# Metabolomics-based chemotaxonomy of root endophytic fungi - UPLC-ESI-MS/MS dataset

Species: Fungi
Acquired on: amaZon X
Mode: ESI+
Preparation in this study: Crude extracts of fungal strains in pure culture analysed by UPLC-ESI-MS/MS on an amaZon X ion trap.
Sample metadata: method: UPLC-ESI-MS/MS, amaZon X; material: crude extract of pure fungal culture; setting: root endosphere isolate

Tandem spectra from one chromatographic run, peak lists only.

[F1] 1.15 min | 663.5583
# Big peaks (>40%)
607.319, 551.184
# Mid-size peaks (10-40%)
552.222, 608.281, 496.224, 495.171, 551.344, 551.664
# Small peaks (<10%)
553.202, 497.125, 535.234, 616.049, 607.629, 421.052

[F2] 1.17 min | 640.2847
# Big peaks (>40%)
594.659, 195.954, 360.057, 602.925, 607.866, 526.960, 214.229, 598.897, 585.082, 623.855, 581.241, 591.116, 606.022, 196.090

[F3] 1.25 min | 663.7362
# Big peaks (>40%)
607.320, 551.260
# Mid-size peaks (10-40%)
552.201, 495.245, 496.174, 608.295
# Small peaks (<10%)
615.843, 599.367, 551.566, 618.815, 551.823, 336.153, 553.124, 609.344

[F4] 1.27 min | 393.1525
# Big peaks (>40%)
268.141, 376.093, 376.306, 149.016, 269.131
# Mid-size peaks (10-40%)
335.085, 267.170, 211.096, 353.678, 134.107, 333.119, 291.197, 377.121, 147.022

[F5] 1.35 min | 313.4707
# Big peaks (>40%)
295.142, 231.021, 187.084, 296.158, 172.149, 277.078, 294.067
# Mid-size peaks (10-40%)
211.178, 252.116, 267.079, 180.027, 212.053, 217.209, 257.234

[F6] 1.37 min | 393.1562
# Big peaks (>40%)
268.108, 269.182, 377.193, 149.035, 323.174
# Mid-size peaks (10-40%)
251.120, 376.270, 335.168, 267.150, 185.055, 291.150, 249.079, 375.949, 278.704

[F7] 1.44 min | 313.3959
# Big peaks (>40%)
294.301, 297.173, 268.987, 277.050, 296.223, 279.996, 294.084, 295.085, 137.115, 267.115
# Mid-size peaks (10-40%)
217.022, 238.991, 295.838, 276.305

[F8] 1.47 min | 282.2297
# Big peaks (>40%)
265.178, 247.155, 263.128
# Mid-size peaks (10-40%)
135.127, 179.971, 245.062, 263.775, 264.238, 123.047, 120.073, 212.035, 121.079, 205.141, 151.056

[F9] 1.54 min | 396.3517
# Big peaks (>40%)
312.080
# Mid-size peaks (10-40%)
313.045, 136.066, 294.008, 378.198, 363.352, 276.063, 311.152, 379.083
# Small peaks (<10%)
333.132, 355.207, 377.206, 377.918, 280.057

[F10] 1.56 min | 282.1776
# Big peaks (>40%)
265.231, 247.204, 163.083
# Mid-size peaks (10-40%)
180.071, 147.103, 191.139, 245.117, 264.044, 149.080, 263.122, 231.928, 121.135, 213.241, 177.070

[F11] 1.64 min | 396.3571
# Big peaks (>40%)
312.063
# Mid-size peaks (10-40%)
378.126, 136.033, 313.073
# Small peaks (<10%)
280.124, 294.112, 275.989, 269.136, 360.087, 378.996, 377.051, 337.198, 157.092, 268.140

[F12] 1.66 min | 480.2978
# Big peaks (>40%)
462.148, 401.237, 463.276, 301.068, 446.152, 445.006, 310.897, 464.051, 237.096, 245.022, 283.022, 474.340, 413.272, 460.714

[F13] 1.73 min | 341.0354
# Big peaks (>40%)
322.143, 321.174, 296.002, 312.921, 137.133, 325.058
# Mid-size peaks (10-40%)
297.222, 136.147, 247.271, 323.216, 143.116, 324.112, 338.312, 123.160

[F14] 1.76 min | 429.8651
# Big peaks (>40%)
385.166, 310.053, 412.153, 334.094, 411.177, 402.936
# Mid-size peaks (10-40%)
403.317, 313.171, 413.186, 409.289, 395.124, 147.035, 191.829, 424.679

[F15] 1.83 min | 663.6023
# Big peaks (>40%)
607.294, 551.211
# Mid-size peaks (10-40%)
552.261, 495.196, 551.365, 608.243, 607.521, 608.414, 552.478
# Small peaks (<10%)
615.858, 481.084, 619.084, 646.002, 635.430

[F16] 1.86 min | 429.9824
# Big peaks (>40%)
310.150
# Mid-size peaks (10-40%)
404.197, 412.234, 354.247, 411.257, 410.047, 366.149, 335.106, 413.040, 311.100, 336.218, 410.335, 385.176, 313.234

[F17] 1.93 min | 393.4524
# Big peaks (>40%)
268.107, 269.125, 375.214, 251.109, 377.118
# Mid-size peaks (10-40%)
191.022, 334.935, 376.255, 377.333, 211.122, 349.015, 249.123, 267.120, 239.111

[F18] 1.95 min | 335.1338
# Big peaks (>40%)
238.014, 249.005, 223.959, 183.938, 280.071, 206.048, 243.047, 267.085, 213.022, 157.044, 283.045, 317.953, 299.907, 147.088

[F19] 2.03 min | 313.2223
# Big peaks (>40%)
295.106, 173.152, 267.149, 163.159, 226.929, 251.761, 293.340, 227.119, 254.822, 229.091, 198.022, 123.023, 292.897, 295.975

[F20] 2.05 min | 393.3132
# Big peaks (>40%)
268.144, 251.082, 322.241, 375.205
# Mid-size peaks (10-40%)
269.121, 335.158, 281.179, 249.960, 133.993, 279.956, 376.292, 377.299, 267.113, 131.167

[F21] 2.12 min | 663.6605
# Big peaks (>40%)
551.278, 607.310
# Mid-size peaks (10-40%)
552.291, 495.271, 608.335, 553.309, 496.187
# Small peaks (<10%)
603.053, 551.978, 646.856, 611.065, 564.303, 637.521, 642.703

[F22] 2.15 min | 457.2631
# Big peaks (>40%)
425.137
# Mid-size peaks (10-40%)
426.156, 338.152, 439.102, 425.268
# Small peaks (<10%)
438.037, 281.117, 439.947, 209.866, 447.897, 441.048, 412.216, 147.036, 430.135

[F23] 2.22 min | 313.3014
# Big peaks (>40%)
267.177, 277.127, 213.209, 228.160, 296.022, 279.081, 258.042, 153.194, 293.041, 295.153, 149.053, 257.022, 235.116, 201.147

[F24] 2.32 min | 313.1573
# Big peaks (>40%)
295.224, 271.048, 221.178, 257.177, 295.889, 298.941, 123.151, 294.803, 273.031, 165.116, 109.124, 171.065, 285.147
# Mid-size peaks (10-40%)
133.029

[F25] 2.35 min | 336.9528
# Big peaks (>40%)
319.161, 320.130, 163.065, 206.974, 280.054, 265.982, 281.053, 221.128, 188.022, 232.905, 317.073, 212.806, 224.886, 330.981

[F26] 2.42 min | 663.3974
# Big peaks (>40%)
607.331, 551.225, 495.185, 552.309, 608.326
# Mid-size peaks (10-40%)
496.171, 645.005, 551.745, 628.745, 444.697, 381.997
# Small peaks (<10%)
629.960, 661.805, 553.370

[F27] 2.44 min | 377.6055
# Big peaks (>40%)
251.178
# Mid-size peaks (10-40%)
359.131, 159.049, 157.070, 171.105, 253.091, 363.960, 332.115, 360.261, 293.146, 255.100, 357.767, 195.036, 355.085

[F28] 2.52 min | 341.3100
# Big peaks (>40%)
322.218, 321.889, 267.253, 294.074, 323.234, 240.104, 282.294, 328.740, 300.939, 323.369
# Mid-size peaks (10-40%)
257.272, 277.203, 149.026, 318.986

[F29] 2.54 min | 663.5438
# Big peaks (>40%)
607.347, 551.263
# Mid-size peaks (10-40%)
552.259, 608.211, 495.254, 338.041, 643.844, 334.023, 553.127, 603.313
# Small peaks (<10%)
644.979, 631.334, 550.517, 575.507

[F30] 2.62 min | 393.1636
# Big peaks (>40%)
268.145, 149.028
# Mid-size peaks (10-40%)
376.227, 267.143, 373.175, 225.985, 309.221, 269.121, 237.107, 270.079, 332.144, 377.040, 265.013, 223.113

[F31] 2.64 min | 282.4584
# Big peaks (>40%)
247.202, 265.099
# Mid-size peaks (10-40%)
263.081, 239.068, 135.178, 149.027, 137.061, 167.063, 193.075, 151.175, 266.189, 147.021, 241.792, 264.241

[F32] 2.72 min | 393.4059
# Big peaks (>40%)
268.135, 352.157, 375.242, 377.107, 374.227, 267.113, 376.278, 269.088
# Mid-size peaks (10-40%)
377.927, 303.303, 350.991, 281.083, 251.151, 377.404

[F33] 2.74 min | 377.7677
# Big peaks (>40%)
251.102, 252.190, 253.153, 361.126, 359.248
# Mid-size peaks (10-40%)
171.048, 159.069, 358.121, 309.084, 197.193, 269.241, 353.678, 125.074, 334.919

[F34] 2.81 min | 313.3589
# Big peaks (>40%)
177.042, 296.111, 145.100, 268.297
# Mid-size peaks (10-40%)
257.063, 268.898, 294.210, 160.991, 282.928, 239.078, 228.168, 210.804, 125.147, 287.334

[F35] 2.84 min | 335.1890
# Big peaks (>40%)
316.123, 238.050, 315.109, 292.024, 206.004, 276.971, 271.206, 318.009, 150.957, 251.920, 276.080, 209.887, 329.983, 318.680

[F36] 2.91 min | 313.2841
# Big peaks (>40%)
177.036, 187.982
# Mid-size peaks (10-40%)
145.085, 269.125, 293.835, 295.061, 298.994, 290.866, 295.804, 254.147, 239.191, 121.022
# Small peaks (<10%)
249.147, 144.053

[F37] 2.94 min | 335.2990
# Big peaks (>40%)
316.131, 317.051, 317.915, 219.937
# Mid-size peaks (10-40%)
238.024, 193.956, 318.224, 289.080, 237.147, 257.710, 254.884, 212.115, 185.018, 127.989

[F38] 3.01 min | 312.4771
# Big peaks (>40%)
177.003, 145.014, 188.007
# Small peaks (<10%)
177.984, 293.159, 117.072, 294.970, 188.997, 145.983, 190.967, 283.085, 133.070, 219.085, 162.031

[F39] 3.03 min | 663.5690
# Big peaks (>40%)
607.307, 551.268, 552.202
# Mid-size peaks (10-40%)
495.219, 608.352, 646.180, 644.949, 510.858, 623.522, 381.989, 653.461, 549.354
# Small peaks (<10%)
643.886, 640.028

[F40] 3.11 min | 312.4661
# Big peaks (>40%)
176.982, 188.037, 145.009
# Mid-size peaks (10-40%)
283.039, 253.079
# Small peaks (<10%)
284.947, 123.129, 295.011, 267.059, 178.012, 146.060, 293.835, 162.109, 211.049

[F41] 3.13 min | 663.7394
# Big peaks (>40%)
607.234, 551.256
# Mid-size peaks (10-40%)
552.124, 607.445, 608.362, 549.328, 495.244, 552.310, 496.249, 604.295, 632.053, 608.155, 573.123, 511.225

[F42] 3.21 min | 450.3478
# Big peaks (>40%)
433.033, 312.131, 430.882, 186.022, 334.070, 338.991, 413.993, 341.243, 413.352, 184.809, 432.066
# Mid-size peaks (10-40%)
421.777, 367.058, 443.493

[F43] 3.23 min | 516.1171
# Big peaks (>40%)
335.025, 498.061, 334.106, 492.096, 473.873, 470.017, 408.840, 474.553, 437.210, 468.237, 499.114, 476.959, 381.178, 373.053

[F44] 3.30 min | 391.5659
# Big peaks (>40%)
268.126, 148.997, 387.684, 388.670, 265.044, 372.980, 374.137, 388.905, 332.116, 326.017, 321.164
# Mid-size peaks (10-40%)
301.126, 339.023, 319.940

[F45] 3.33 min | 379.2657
# Big peaks (>40%)
334.073, 295.229, 253.066, 159.175, 361.120, 360.141, 171.072, 223.099, 292.243
# Mid-size peaks (10-40%)
337.090, 157.093, 279.100, 363.312, 203.077

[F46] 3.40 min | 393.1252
# Big peaks (>40%)
268.155, 148.981, 376.410
# Mid-size peaks (10-40%)
335.002, 374.163, 251.108, 334.141, 278.972, 365.191, 282.069, 348.671, 349.055, 309.124, 376.107

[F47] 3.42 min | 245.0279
# Big peaks (>40%)
224.956, 226.047, 227.226, 196.866, 204.928, 186.180, 226.894
# Mid-size peaks (10-40%)
107.083, 207.065, 162.959, 186.935, 228.052, 181.021, 182.928

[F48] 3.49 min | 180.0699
# Big peaks (>40%)
152.143
# Mid-size peaks (10-40%)
125.081, 161.022, 135.053, 155.021
# Small peaks (<10%)
162.022, 159.908, 178.085

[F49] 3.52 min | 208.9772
# Big peaks (>40%)
133.122, 165.960, 189.147, 190.116, 160.115, 179.928
# Mid-size peaks (10-40%)
168.053, 151.114, 163.926, 107.052, 159.017
# Small peaks (<10%)
164.126

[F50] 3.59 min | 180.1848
# Big peaks (>40%)
152.173, 162.094, 147.021, 112.118
# Mid-size peaks (10-40%)
111.147, 159.926, 137.084
# Small peaks (<10%)
158.948

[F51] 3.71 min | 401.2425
# Big peaks (>40%)
133.075, 383.138, 177.081, 357.171
# Mid-size peaks (10-40%)
384.064, 189.042, 313.094, 354.198, 356.897, 207.190, 283.127, 206.965, 382.919, 145.081

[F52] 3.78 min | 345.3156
# Big peaks (>40%)
313.086
# Mid-size peaks (10-40%)
262.057, 314.040, 169.050, 328.118, 327.167
# Small peaks (<10%)
220.040, 136.010, 309.138, 328.818, 170.197, 312.766, 226.037, 326.087

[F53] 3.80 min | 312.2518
# Big peaks (>40%)
177.016, 145.075, 188.034
# Small peaks (<10%)
178.049, 189.028, 117.100, 146.060, 175.071, 176.040

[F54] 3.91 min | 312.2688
# Big peaks (>40%)
177.030, 145.047, 188.008
# Small peaks (<10%)
294.076, 267.123, 177.995, 175.017, 116.972, 175.977, 262.939, 191.834, 295.197, 188.985, 293.126

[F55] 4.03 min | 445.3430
# Big peaks (>40%)
428.256, 429.165, 426.163, 427.233
# Mid-size peaks (10-40%)
133.093, 401.184, 410.132, 402.171, 357.086, 215.032, 371.097, 333.018, 339.145, 443.292

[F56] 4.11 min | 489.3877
# Big peaks (>40%)
445.232, 401.208, 177.034, 339.142
# Mid-size peaks (10-40%)
239.065, 471.106, 383.117, 470.051, 170.991, 215.026, 402.222, 472.972, 295.065, 189.021

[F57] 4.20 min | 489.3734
# Big peaks (>40%)
472.126, 177.052, 445.137, 189.001, 471.246, 239.051, 469.999
# Mid-size peaks (10-40%)
336.060, 401.120, 310.056, 473.060, 295.142, 283.109, 452.905

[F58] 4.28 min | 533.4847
# Big peaks (>40%)
489.188
# Mid-size peaks (10-40%)
177.086, 445.173, 515.253, 313.147, 239.081, 283.117, 214.977, 259.034, 339.171, 171.031, 251.071, 471.182, 514.144

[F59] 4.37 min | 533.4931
# Big peaks (>40%)
489.185, 516.143, 515.023, 486.081, 515.228, 445.245, 339.128, 295.024, 514.031
# Mid-size peaks (10-40%)
486.851, 488.872, 497.065, 508.014, 468.931

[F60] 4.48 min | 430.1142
# Big peaks (>40%)
412.280
# Mid-size peaks (10-40%)
428.324, 413.244
# Small peaks (<10%)
386.203, 410.132, 414.216, 411.363, 411.033, 360.142, 334.103, 398.366, 213.084, 290.019, 370.118
